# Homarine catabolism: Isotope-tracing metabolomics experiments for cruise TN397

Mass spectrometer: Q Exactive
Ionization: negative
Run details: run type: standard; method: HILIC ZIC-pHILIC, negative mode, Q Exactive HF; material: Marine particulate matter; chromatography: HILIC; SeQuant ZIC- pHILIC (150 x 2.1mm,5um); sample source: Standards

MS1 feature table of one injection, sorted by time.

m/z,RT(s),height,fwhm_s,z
263.4755,858,6.3e4,25,-
309.5068,859,8.2e4,14,-
84.0273,859,4.5e4,16,-
136.9390,860,1.0e5,4,-
116.0343,860,4.1e4,40,-
76.0028,861,9.5e4,12,-
61.0052,861,5.5e4,19,-
165.0775,861,4.9e4,26,-
122.0349,862,2.5e5,5,-
211.9118,862,6.1e4,22,-
135.0667,862,4.8e4,25,-
212.2366,863,4.4e4,13,-
166.0616,864,4.6e4,12,-
151.0617,864,4.1e4,13,-
147.0304,864,4.1e4,9,-
122.0349,866,2.4e5,8,-
149.0460,866,9.8e4,16,-
198.0782,866,5.8e4,19,-
210.0784,866,4.3e4,32,-
66.0085,867,2.2e5,19,-
65.9974,867,1.8e5,17,-
178.9500,867,9.5e4,7,-
94.0036,867,7.0e4,13,-
216.0890,867,6.0e4,18,-
73.0157,867,6.0e4,39,-
202.0731,867,5.9e4,19,-
107.0372,867,5.6e4,49,-
139.9691,867,4.1e4,9,-
79.9562,868,2.1e5,13,-
61.0270,869,9.6e4,23,-
230.9995,873,6.7e4,11,-
212.9888,874,9.4e4,12,-
61.0368,874,7.0e4,5,-
91.0210,875,3.0e5,38,-
117.9277,875,4.1e4,12,-
344.5422,876,4.6e4,10,-
305.0691,877,1.2e5,13,-
164.0823,877,4.2e4,26,-
191.0192,877,3.7e5,18,-
611.1449,877,2.2e5,11,1
152.9168,878,8.8e4,25,-
118.9410,878,8.4e4,16,-
98.9548,879,2.9e5,14,-
136.9391,879,2.7e5,24,-
689.0888,879,1.9e5,13,-
97.9584,879,7.6e4,11,-
190.0729,879,5.7e4,11,-
210.9079,879,5.2e4,12,-
216.8966,879,5.1e4,7,-
158.0465,879,4.6e4,11,-
204.0886,879,4.5e4,6,-
344.0405,880,1.5e5,15,-
61.0053,880,5.3e4,10,-
108.0386,880,4.9e4,54,-
215.0094,880,4.6e4,23,-
98.9657,881,1.6e5,22,-
135.0667,881,4.2e4,18,-
61.0360,882,1.2e5,52,-
146.0545,882,5.1e4,14,-
160.0622,882,4.6e4,20,-
61.0269,885,8.7e4,13,-
216.0890,885,6.7e4,15,-
156.0560,885,5.1e4,9,-
184.0624,885,5.1e4,12,-
80.0107,886,5.2e4,42,-
166.0615,887,6.6e4,13,-
122.0349,888,2.2e5,6,-
76.9868,888,2.0e5,4,-
112.0393,889,6.2e4,8,-
174.0667,889,5.2e4,16,-
228.0697,889,4.3e4,20,-
157.0114,890,6.9e4,42,-
194.9301,890,5.9e4,38,-
210.9080,890,4.4e4,6,-
61.0032,891,9.3e4,12,-
184.9852,891,8.9e4,21,-
61.0272,891,8.2e4,14,-
61.0368,891,5.6e4,8,-
176.9319,892,4.9e4,43,-
186.0779,893,1.4e5,6,-
142.0401,893,4.1e4,10,-
92.0243,894,4.7e5,46,-
122.0348,894,2.7e5,6,-
104.0243,894,5.5e4,15,-
135.9700,894,4.5e4,19,-
99.0076,894,4.3e4,10,-
84.0272,896,4.3e4,20,-
101.0233,897,3.5e5,43,-
211.9121,897,4.9e4,31,-
237.1243,897,4.1e4,40,-
88.9869,899,8.5e4,24,-
151.0617,899,4.1e4,15,-
122.0349,902,2.2e5,8,-
137.0460,902,4.7e4,13,-
119.0604,903,5.4e4,12,-
216.0889,903,5.2e4,25,-
214.0784,904,7.0e4,10,-
95.9790,904,2.0e5,113,-
214.0802,904,7.5e4,20,-
107.0372,904,5.1e4,8,-
212.2359,905,4.1e4,7,-
93.0334,909,2.7e5,27,-
166.9649,910,1.1e5,17,-
122.0349,911,1.8e5,8,-
76.9868,912,2.7e5,5,-
78.9178,914,4.2e4,17,-
61.0174,915,4.6e5,14,-
61.0271,917,8.6e4,29,-
132.0194,918,4.8e4,29,-
73.0157,919,6.4e4,37,-
66.0085,920,2.9e5,7,-
121.0509,920,2.9e5,17,-
124.0506,920,2.3e5,34,-
149.0460,920,1.5e5,7,-
162.0665,920,1.3e5,6,-
104.0243,920,9.5e4,6,-
94.0035,920,5.4e4,17,-
137.0460,920,5.1e4,16,-
196.0624,920,4.9e4,9,-
178.0615,920,4.5e4,5,-
185.0828,920,4.3e4,16,-
147.0304,920,4.3e4,13,-
156.0560,920,4.2e4,12,-
191.0932,920,4.1e4,21,-
122.0350,921,3.3e5,7,-
130.0401,921,2.2e5,8,-
90.0086,921,2.0e5,8,-
61.0043,921,5.5e4,10,-
133.0591,921,5.3e4,71,-
151.0505,921,4.3e4,6,-
137.0541,922,5.1e4,21,-
184.9852,924,4.2e4,7,-
211.9120,928,8.2e4,6,-
68.0242,928,7.8e4,11,-
212.2353,928,5.4e4,11,-
61.9695,928,4.4e4,4,-
138.0188,929,1.1e5,29,-
112.0142,929,7.0e4,71,-
157.0072,929,6.5e4,6,-
150.9587,929,5.1e4,33,-
82.9598,930,7.2e4,29,-
96.0192,931,5.0e4,10,-
210.0592,931,2.1e5,26,-
214.0806,931,1.2e5,32,-
93.0194,931,8.4e4,9,-
61.0364,932,9.2e4,14,-
222.9297,932,5.2e4,49,-
144.9745,933,4.4e4,13,-
61.0024,934,1.5e5,8,-
240.8708,934,7.1e4,14,-
115.0754,936,4.8e5,269,-
91.0210,936,3.2e5,159,-
93.0334,936,3.2e5,58,-
238.8699,936,4.5e4,11,-
61.2216,937,4.5e4,6,-
93.0002,938,6.0e4,59,-
99.9246,938,4.3e4,10,-
76.9902,939,2.7e5,188,-
92.0494,939,1.6e5,401,-
146.0545,939,5.6e4,17,-
158.0716,939,5.1e4,27,-
169.0513,939,4.8e4,6,-
165.0407,939,4.5e4,19,-
176.0459,939,4.5e4,23,-
141.0006,940,1.0e5,34,-
210.0783,940,4.6e4,10,-
91.0389,941,5.5e4,50,-
151.0617,941,5.3e4,13,-
87.0076,942,1.6e5,106,-
61.0270,942,9.8e4,34,-
61.0431,945,5.1e4,9,-
121.0509,946,3.5e5,19,-
119.0353,946,6.1e4,19,-
108.0445,946,5.8e4,12,-
204.0888,946,5.5e4,19,-
80.0106,946,4.7e4,22,-
121.0590,946,4.5e4,18,-
208.9496,947,4.8e4,22,-
176.0823,947,4.3e4,6,-
272.9245,947,4.1e4,13,-
94.9632,948,5.5e4,34,-
149.0541,948,4.9e4,19,-
240.8709,948,4.6e4,5,-
61.0359,949,1.1e5,49,-
85.0396,949,4.6e4,15,-
95.0240,950,4.2e5,27,-
179.0569,950,8.3e4,18,-
203.0934,950,6.4e4,20,-
122.0714,950,6.4e4,15,-
159.0304,950,6.4e4,35,-
199.0620,950,6.3e4,9,-
185.0462,950,4.5e4,8,-
137.0711,950,4.2e4,10,-
141.0660,951,4.7e4,14,-
93.0276,952,4.4e4,28,-
136.0507,953,5.0e5,23,-
214.0808,953,9.7e4,43,-
141.0297,953,4.3e4,11,-
115.0503,954,5.7e4,27,-
78.9178,954,4.8e4,16,-
65.9974,955,3.7e5,13,-
76.0028,955,2.7e5,6,-
73.0157,955,2.6e5,8,-
84.0192,955,1.6e5,14,-
152.0457,955,1.3e5,15,-
88.0029,955,1.3e5,58,-
174.0666,955,7.8e4,21,-
191.0570,955,7.8e4,19,-
129.0548,955,6.4e4,29,-
205.0729,955,6.4e4,19,-
80.0242,955,6.2e4,75,-
115.0139,955,5.3e4,12,-
180.0773,955,5.1e4,11,-
123.0302,955,5.0e4,11,-
172.0510,955,4.1e4,11,-
61.0022,956,1.7e5,7,-
237.1243,956,5.9e4,31,-
84.0444,956,4.6e4,25,-
76.9902,957,2.9e5,17,-
211.9118,957,6.7e4,27,-
212.2358,957,4.5e4,11,-
191.9751,958,6.3e4,22,-
99.9247,958,6.0e4,7,-
135.0191,958,5.2e4,28,-
149.0346,958,4.7e4,8,-
61.0048,959,8.7e4,23,-
117.0911,959,5.9e4,62,-
61.0368,961,9.1e4,17,-
83.9930,962,4.7e4,12,-
76.9869,963,4.8e5,4,-
121.0509,963,4.3e5,9,-
132.0387,963,5.9e4,9,-
132.0194,963,5.8e4,10,-
61.1151,965,2.0e5,26,-
149.9619,965,4.5e4,50,-
172.9762,967,9.2e4,192,-
78.9177,968,4.6e4,10,-
134.8936,968,4.3e4,7,-
61.0271,969,9.5e4,15,-
80.0107,969,5.3e4,7,-
208.9497,969,5.1e4,6,-
96.0444,969,4.8e4,28,-
91.0389,972,5.7e4,7,-
147.0555,973,4.8e4,5,-
134.0350,974,4.9e5,16,1
113.0345,974,1.8e5,21,-
164.0459,974,1.5e5,5,-
185.0827,974,1.0e5,29,-
143.0354,974,9.4e4,6,-
200.0938,974,9.4e4,11,-
176.0572,974,6.6e4,14,-
168.0774,974,5.2e4,5,-
153.0661,974,4.7e4,9,-
95.0240,975,4.5e5,18,-
84.0192,975,2.4e5,16,-
135.0666,975,1.1e5,14,-
164.0822,975,8.8e4,15,-
176.0459,975,8.0e4,23,-
137.0540,975,6.1e4,21,-
119.0353,975,5.7e4,32,-
99.0077,975,4.3e4,29,-
86.0236,976,4.2e5,54,-
127.0503,976,1.3e5,47,-
94.0398,976,1.1e5,11,-
141.0296,976,5.3e4,23,-
99.0553,976,5.2e4,32,-
180.0773,976,5.1e4,14,-
158.0544,976,4.5e4,7,-
61.0268,977,1.0e5,7,-
61.0368,977,6.9e4,9,-
61.0038,977,6.4e4,9,-
205.1595,979,6.0e4,62,-
150.0665,981,5.0e5,39,-
171.0670,981,4.5e5,28,-
159.0669,981,4.4e5,46,-
175.0619,981,3.7e5,29,-
89.0134,981,3.3e5,21,-
149.0460,981,3.1e5,29,-
186.0779,981,2.7e5,28,-
96.0556,981,2.7e5,21,-
144.0559,981,2.5e5,21,-
133.0398,981,2.4e5,27,-
187.0620,981,2.4e5,20,-
173.0826,981,2.3e5,20,-
146.0351,981,2.3e5,28,-
173.0462,981,2.0e5,20,-
135.0554,981,1.8e5,7,-
96.0080,981,1.7e5,22,-
115.0291,981,1.4e5,13,-
158.0465,981,1.3e5,15,-
201.0777,981,1.2e5,7,-
156.0559,981,1.1e5,26,-
216.0889,981,1.1e5,28,-
151.0617,981,1.0e5,40,-
169.0513,981,9.4e4,10,-
117.0448,981,9.0e4,16,-
203.0934,981,8.8e4,40,-
228.0890,981,8.8e4,23,-
149.0541,981,8.4e4,11,-
97.0032,981,8.3e4,28,-
170.0466,981,7.1e4,21,-
68.0242,981,6.5e4,11,-
162.0302,981,6.3e4,35,-
158.0352,981,6.2e4,31,-
199.0622,981,5.8e4,16,-
155.0455,981,5.5e4,7,-
239.1056,981,5.0e4,26,-
80.0107,981,4.9e4,6,-
144.0195,981,4.6e4,9,-
190.0617,981,4.5e4,14,-
119.0434,981,4.1e4,11,-
157.0512,981,4.2e5,22,-
147.0668,981,3.5e5,47,-
116.0244,981,2.8e5,23,-
137.0347,981,2.5e5,36,-
172.0622,981,2.5e5,7,-
189.0777,981,2.4e5,21,-
119.0240,981,2.3e5,6,-
146.0715,981,2.1e5,20,-
120.0193,981,1.7e5,20,-
110.0430,981,1.7e5,28,-
198.0782,981,1.7e5,14,-
166.0615,981,1.6e5,15,-
117.0199,981,1.5e5,6,-
135.0303,981,1.5e5,21,-
174.0667,981,1.1e5,24,-
210.0783,981,1.1e5,13,-
178.0616,981,1.0e5,36,-
147.0304,981,9.4e4,15,-
146.0544,981,8.6e4,19,-
174.0779,981,8.6e4,6,-
155.0355,981,7.9e4,8,-
142.0401,981,7.7e4,27,-
172.0510,981,6.7e4,34,-
61.0044,981,6.6e4,12,-
243.1000,981,4.7e4,16,-
87.0188,982,1.3e5,41,-
123.0302,982,6.8e4,27,-
165.0408,982,5.3e4,19,-
127.0140,982,4.8e4,16,-
215.0095,983,5.3e4,43,-
205.0728,984,7.2e4,44,-
83.0320,984,4.9e4,8,-
211.9115,985,5.3e4,9,-
91.0389,985,4.4e4,6,-
99.9247,986,4.3e4,20,-
135.0383,986,4.2e4,4,-
143.1069,987,1.8e5,591,-
157.0114,987,5.3e4,28,-
83.9930,987,4.6e4,7,-
176.0824,988,7.0e4,26,-
149.0348,988,6.4e4,24,-
112.0506,988,5.9e4,35,-
93.0196,988,5.4e4,42,-
185.0463,988,4.5e4,12,-
219.0884,988,4.4e4,6,-
198.9556,988,4.3e4,6,-
153.0297,988,4.2e4,18,-
61.0171,989,4.5e5,4,-
119.0240,989,1.9e5,8,-
108.0556,989,1.8e5,45,-
191.0934,989,1.1e5,11,-
154.0614,989,8.7e4,36,-
158.0716,989,8.3e4,8,-
148.0621,989,6.3e4,51,-
123.0666,989,4.8e4,15,-
177.0776,990,2.8e5,21,-
160.0509,990,2.5e5,20,-
202.0731,990,1.8e5,14,-
183.0671,990,1.1e5,11,-
213.0735,990,1.1e5,8,-
159.0304,990,9.3e4,4,-
93.0447,990,8.2e4,27,-
199.0622,990,7.2e4,17,-
200.0574,990,7.2e4,42,-
199.0735,990,6.9e4,20,-
226.0733,990,6.1e4,11,-
168.0408,990,6.0e4,17,-
78.9177,990,6.0e4,10,-
66.0166,990,5.0e4,10,-
203.0571,990,4.8e4,10,-
146.0464,990,4.7e4,9,-
237.0892,990,4.5e4,16,-
94.9920,991,6.5e4,33,-
85.0396,991,6.2e4,48,-
71.0127,992,8.1e4,34,-
91.0389,992,4.5e4,6,-
211.0734,993,5.7e4,17,-
237.1244,993,4.7e4,11,-
61.0270,994,9.5e4,15,-
95.0603,994,8.8e4,20,-
108.0444,994,5.3e4,28,-
149.0541,994,4.4e4,15,-
193.0727,995,8.9e4,36,-
215.0095,995,5.6e4,61,-
155.0455,995,5.1e4,5,-
211.9122,995,4.9e4,6,-
61.0175,996,4.5e5,11,-
101.0233,996,4.3e5,122,-
94.9632,996,5.7e4,45,-
